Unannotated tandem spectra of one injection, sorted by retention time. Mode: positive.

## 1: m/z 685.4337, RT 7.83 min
| m/z | rel. int. |
|---|---|
| 549.4903 | 306 |
| 683.4371 | 55 |
| 685.4376 | 999 |

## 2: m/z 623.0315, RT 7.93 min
| m/z | rel. int. |
|---|---|
| 107.9662 | 55 |
| 247.9350 | 40 |
| 269.9385 | 42 |
| 287.9495 | 42 |
| 289.9432 | 63 |
| 291.9398 | 49 |
| 331.9513 | 57 |
| 351.9619 | 66 |
| 393.9702 | 136 |
| 413.9771 | 81 |
| 415.9692 | 88 |
| 455.9889 | 111 |
| 457.9802 | 50 |
| 475.9938 | 246 |
| 477.9898 | 284 |
| 540.0069 | 857 |
| 541.0058 | 74 |
| 558.0149 | 200 |
| 619.4453 | 52 |
| 620.4413 | 78 |
| 621.4144 | 60 |
| 623.0313 | 999 |

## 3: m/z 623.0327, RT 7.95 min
| m/z | rel. int. |
|---|---|
| 269.9353 | 67 |
| 289.9446 | 63 |
| 290.9264 | 45 |
| 329.9587 | 61 |
| 331.9527 | 80 |
| 351.9591 | 57 |
| 393.9724 | 242 |
| 413.9697 | 93 |
| 415.9739 | 102 |
| 455.9856 | 134 |
| 457.9830 | 68 |
| 475.9902 | 154 |
| 477.0020 | 45 |
| 477.9910 | 363 |
| 540.0076 | 899 |
| 541.0070 | 107 |
| 558.0180 | 390 |
| 619.4400 | 49 |
| 620.4528 | 54 |
| 621.4292 | 54 |
| 623.0330 | 999 |

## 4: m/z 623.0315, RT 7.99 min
| m/z | rel. int. |
|---|---|
| 245.9321 | 36 |
| 269.9370 | 38 |
| 289.9437 | 37 |
| 290.9333 | 52 |
| 291.9379 | 58 |
| 331.9521 | 63 |
| 351.9631 | 92 |
| 373.9605 | 51 |
| 391.9712 | 40 |
| 393.9695 | 151 |
| 413.9807 | 65 |
| 415.9764 | 76 |
| 455.9870 | 159 |
| 475.9912 | 165 |
| 477.9916 | 263 |
| 540.0057 | 683 |
| 541.0087 | 49 |
| 558.0167 | 254 |
| 619.4385 | 36 |
| 620.4360 | 43 |
| 621.4346 | 39 |
| 623.0313 | 999 |

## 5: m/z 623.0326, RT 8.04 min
| m/z | rel. int. |
|---|---|
| 267.9456 | 52 |
| 269.9380 | 46 |
| 287.9460 | 50 |
| 289.9434 | 74 |
| 331.9542 | 84 |
| 351.9581 | 94 |
| 393.9735 | 195 |
| 413.9781 | 141 |
| 415.9733 | 47 |
| 455.9828 | 195 |
| 457.9778 | 55 |
| 475.9937 | 210 |
| 477.9881 | 231 |
| 478.9844 | 64 |
| 493.9998 | 59 |
| 540.0065 | 862 |
| 541.0101 | 76 |
| 558.0148 | 353 |
| 619.4366 | 44 |
| 620.4437 | 86 |
| 621.4435 | 47 |
| 623.0314 | 999 |

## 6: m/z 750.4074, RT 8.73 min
| m/z | rel. int. |
|---|---|
| 709.3815 | 999 |
| 710.3864 | 404 |
| 711.3832 | 501 |
| 712.3797 | 137 |
| 748.4808 | 111 |

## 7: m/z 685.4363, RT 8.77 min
| m/z | rel. int. |
|---|---|
| 685.4362 | 999 |

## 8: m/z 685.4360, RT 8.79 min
| m/z | rel. int. |
|---|---|
| 683.4198 | 5 |
| 685.4356 | 999 |

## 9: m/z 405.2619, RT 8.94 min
| m/z | rel. int. |
|---|---|
| 293.1344 | 62 |
| 405.2611 | 999 |

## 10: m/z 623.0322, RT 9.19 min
| m/z | rel. int. |
|---|---|
| 90.9771 | 92 |
| 158.9632 | 148 |
| 216.9259 | 87 |
| 226.9538 | 226 |
| 285.9456 | 56 |
| 287.9445 | 59 |
| 289.9491 | 119 |
| 331.9516 | 85 |
| 333.9565 | 69 |
| 351.9569 | 104 |
| 373.9639 | 62 |
| 393.9747 | 124 |
| 413.9762 | 84 |
| 415.9717 | 197 |
| 455.9865 | 194 |
| 475.9982 | 240 |
| 477.9867 | 372 |
| 540.0060 | 802 |
| 541.0055 | 80 |
| 558.0162 | 256 |
| 620.4483 | 65 |
| 623.0320 | 999 |

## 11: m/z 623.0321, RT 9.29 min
| m/z | rel. int. |
|---|---|
| 245.9364 | 41 |
| 289.9462 | 46 |
| 331.9554 | 112 |
| 333.9500 | 61 |
| 351.9605 | 88 |
| 393.9711 | 192 |
| 395.9692 | 43 |
| 413.9790 | 186 |
| 415.9750 | 138 |
| 455.9878 | 118 |
| 457.9826 | 57 |
| 475.9951 | 242 |
| 477.9883 | 324 |
| 540.0069 | 856 |
| 541.0115 | 111 |
| 558.0161 | 331 |
| 623.0334 | 999 |

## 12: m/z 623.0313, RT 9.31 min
| m/z | rel. int. |
|---|---|
| 269.9344 | 38 |
| 287.9463 | 48 |
| 289.9451 | 53 |
| 291.9392 | 49 |
| 331.9535 | 83 |
| 351.9609 | 73 |
| 393.9702 | 191 |
| 395.9656 | 36 |
| 413.9767 | 89 |
| 415.9749 | 111 |
| 455.9864 | 159 |
| 457.9829 | 54 |
| 475.9924 | 162 |
| 477.9898 | 279 |
| 540.0053 | 850 |
| 541.0102 | 95 |
| 558.0170 | 283 |
| 559.0167 | 38 |
| 623.0319 | 999 |

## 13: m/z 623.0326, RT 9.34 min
| m/z | rel. int. |
|---|---|
| 204.9747 | 38 |
| 289.9433 | 48 |
| 331.9545 | 80 |
| 349.9647 | 38 |
| 351.9613 | 61 |
| 353.9586 | 41 |
| 373.9680 | 40 |
| 393.9730 | 153 |
| 395.9655 | 41 |
| 413.9782 | 112 |
| 415.9705 | 97 |
| 416.9563 | 34 |
| 455.9881 | 144 |
| 457.9849 | 52 |
| 475.9932 | 184 |
| 477.9892 | 329 |
| 478.9830 | 34 |
| 540.0051 | 788 |
| 541.0079 | 92 |
| 558.0160 | 241 |
| 623.0312 | 999 |

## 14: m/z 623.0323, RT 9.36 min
| m/z | rel. int. |
|---|---|
| 269.9373 | 45 |
| 289.9436 | 53 |
| 329.9568 | 45 |
| 331.9544 | 114 |
| 351.9598 | 69 |
| 373.9619 | 41 |
| 393.9713 | 184 |
| 413.9763 | 109 |
| 415.9720 | 104 |
| 455.9883 | 181 |
| 457.9832 | 48 |
| 475.9933 | 176 |
| 477.9882 | 348 |
| 478.9889 | 47 |
| 540.0054 | 891 |
| 541.0115 | 93 |
| 558.0175 | 255 |
| 559.0191 | 40 |
| 623.0317 | 999 |

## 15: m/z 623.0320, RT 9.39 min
| m/z | rel. int. |
|---|---|
| 287.9477 | 42 |
| 289.9434 | 56 |
| 331.9525 | 100 |
| 351.9589 | 70 |
| 353.9566 | 56 |
| 371.9662 | 43 |
| 393.9713 | 195 |
| 395.9644 | 46 |
| 413.9759 | 137 |
| 415.9722 | 152 |
| 455.9886 | 202 |
| 457.9857 | 56 |
| 475.9930 | 231 |
| 477.9892 | 379 |
| 478.9877 | 46 |
| 540.0064 | 994 |
| 541.0123 | 120 |
| 558.0172 | 305 |
| 623.0324 | 999 |

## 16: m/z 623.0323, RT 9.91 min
| m/z | rel. int. |
|---|---|
| 287.9494 | 39 |
| 289.9438 | 66 |
| 331.9536 | 98 |
| 351.9596 | 83 |
| 373.9652 | 41 |
| 393.9702 | 180 |
| 413.9748 | 121 |
| 415.9732 | 106 |
| 455.9873 | 153 |
| 457.9831 | 58 |
| 475.9921 | 204 |
| 477.9896 | 342 |
| 540.0063 | 945 |
| 541.0095 | 93 |
| 558.0162 | 292 |
| 623.0319 | 999 |

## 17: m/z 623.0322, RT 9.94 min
| m/z | rel. int. |
|---|---|
| 125.9921 | 37 |
| 287.9493 | 38 |
| 289.9426 | 58 |
| 331.9541 | 97 |
| 351.9602 | 64 |
| 353.9583 | 36 |
| 373.9634 | 46 |
| 393.9714 | 202 |
| 413.9760 | 135 |
| 415.9731 | 134 |
| 455.9880 | 148 |
| 457.9857 | 40 |
| 475.9934 | 198 |
| 477.9894 | 330 |
| 540.0045 | 861 |
| 541.0106 | 88 |
| 558.0171 | 270 |
| 559.0184 | 39 |
| 623.0326 | 999 |

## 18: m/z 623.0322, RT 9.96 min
| m/z | rel. int. |
|---|---|
| 269.9382 | 42 |
| 289.9442 | 62 |
| 331.9544 | 112 |
| 351.9612 | 69 |
| 353.9559 | 39 |
| 373.9652 | 48 |
| 393.9707 | 169 |
| 413.9767 | 127 |
| 415.9723 | 119 |
| 455.9886 | 164 |
| 457.9847 | 50 |
| 475.9939 | 184 |
| 477.9891 | 354 |
| 478.9902 | 41 |
| 540.0059 | 864 |
| 541.0081 | 97 |
| 558.0167 | 279 |
| 623.0324 | 999 |

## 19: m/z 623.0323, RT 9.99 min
| m/z | rel. int. |
|---|---|
| 289.9428 | 57 |
| 331.9538 | 101 |
| 351.9589 | 69 |
| 353.9554 | 54 |
| 393.9715 | 170 |
| 395.9668 | 40 |
| 413.9755 | 127 |
| 415.9717 | 109 |
| 455.9872 | 165 |
| 457.9827 | 53 |
| 475.9932 | 216 |
| 477.9891 | 357 |
| 478.9877 | 40 |
| 540.0054 | 871 |
| 541.0062 | 123 |
| 558.0163 | 306 |
| 623.0314 | 999 |

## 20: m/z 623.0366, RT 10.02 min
| m/z | rel. int. |
|---|---|
| 125.9928 | 52 |
| 269.9389 | 52 |
| 289.9451 | 65 |
| 290.9284 | 38 |
| 329.9614 | 37 |
| 331.9569 | 108 |
| 351.9631 | 71 |
| 353.9537 | 43 |
| 393.9724 | 184 |
| 395.9685 | 43 |
| 413.9800 | 159 |
| 415.9746 | 120 |
| 455.9901 | 172 |
| 457.9886 | 53 |
| 475.9956 | 203 |
| 477.9925 | 316 |
| 540.0097 | 906 |
| 541.0108 | 97 |
| 558.0209 | 287 |
| 623.0368 | 999 |

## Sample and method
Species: Escherichia coli
MS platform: impact HD
Study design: An Akkermansia muciniphila biosynthetic gene cluster cloned in a vector (pCap05) was expressed in E. coli BL21. Extracts of BL21 cultures carrying the vector are compared with other cultures, the native Akkermansia, and media blanks to find the cluster's products.
Preparation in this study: Dried culture extracted with methanol-water (4:1); UltiMate 3000 UPLC, Kinetex C18 1.7 um 50x2.1 mm column, Bruker maXis Impact Q-TOF, ESI positive mode.
Sample: extract: methanol-water (4:1)
Project: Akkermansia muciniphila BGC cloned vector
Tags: Gut microbiome, Akkermansia muciniphila
